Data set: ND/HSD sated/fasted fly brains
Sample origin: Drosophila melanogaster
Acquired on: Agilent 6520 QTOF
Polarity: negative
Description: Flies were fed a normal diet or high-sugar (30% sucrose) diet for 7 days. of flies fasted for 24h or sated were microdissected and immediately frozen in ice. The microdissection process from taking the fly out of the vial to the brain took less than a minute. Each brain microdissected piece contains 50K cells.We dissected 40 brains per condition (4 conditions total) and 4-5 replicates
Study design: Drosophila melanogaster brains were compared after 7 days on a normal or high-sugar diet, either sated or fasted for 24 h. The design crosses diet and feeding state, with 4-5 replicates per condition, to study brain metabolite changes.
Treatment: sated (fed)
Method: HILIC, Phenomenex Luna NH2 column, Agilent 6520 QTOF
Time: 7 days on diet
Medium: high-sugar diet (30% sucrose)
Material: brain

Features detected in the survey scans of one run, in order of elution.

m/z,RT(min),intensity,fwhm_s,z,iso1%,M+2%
468.856,12.36,1.2e3,19,-,-,-
402.811,12.36,9.0e2,10,-,-,-
723.481,12.36,8.0e2,11,2,69,-
551.026,12.39,2.1e3,22,-,-,-
137.035,12.39,1.6e3,14,-,-,-
127.000,12.39,1.5e3,32,-,-,-
296.926,12.39,1.4e3,18,-,-,-
470.939,12.39,1.3e3,19,-,-,-
224.933,12.39,1.2e3,21,-,-,-
598.951,12.39,1.1e3,34,-,-,-
306.853,12.39,1.1e3,20,-,-,-
230.917,12.39,9.4e2,12,-,-,-
282.972,12.39,8.4e2,14,-,-,-
442.901,12.39,7.7e2,10,-,-,-
880.034,12.41,1.1e3,18,-,-,-
410.901,12.44,2.3e3,19,-,-,-
388.939,12.44,1.8e3,21,-,-,-
364.814,12.44,1.1e3,10,-,-,-
614.972,12.44,1.0e3,18,-,-,-
632.945,12.44,1.0e3,21,-,-,-
568.882,12.44,9.4e2,12,-,-,-
468.781,12.44,9.1e2,19,-,-,-
338.857,12.44,7.6e2,8,-,-,-
218.102,12.48,2.0e3,16,-,-,-
304.855,12.48,1.7e3,19,-,-,-
200.888,12.48,9.7e2,8,-,-,-
458.826,12.48,8.4e2,12,-,-,-
492.903,12.49,1.8e3,11,-,-,-
143.021,12.49,1.3e3,21,-,-,-
238.959,12.49,1.1e3,31,-,-,-
247.984,12.49,8.1e2,12,-,-,-
224.022,12.49,7.6e2,8,-,-,-
246.897,12.51,2.3e3,43,-,-,-
258.985,12.51,1.8e3,72,-,-,-
306.937,12.51,1.6e3,14,-,-,-
183.005,12.51,1.5e3,50,-,-,-
574.902,12.51,1.1e3,10,-,-,-
526.901,12.51,1.1e3,13,-,-,-
240.881,12.51,1.0e3,7,-,-,-
444.819,12.51,9.6e2,18,-,-,-
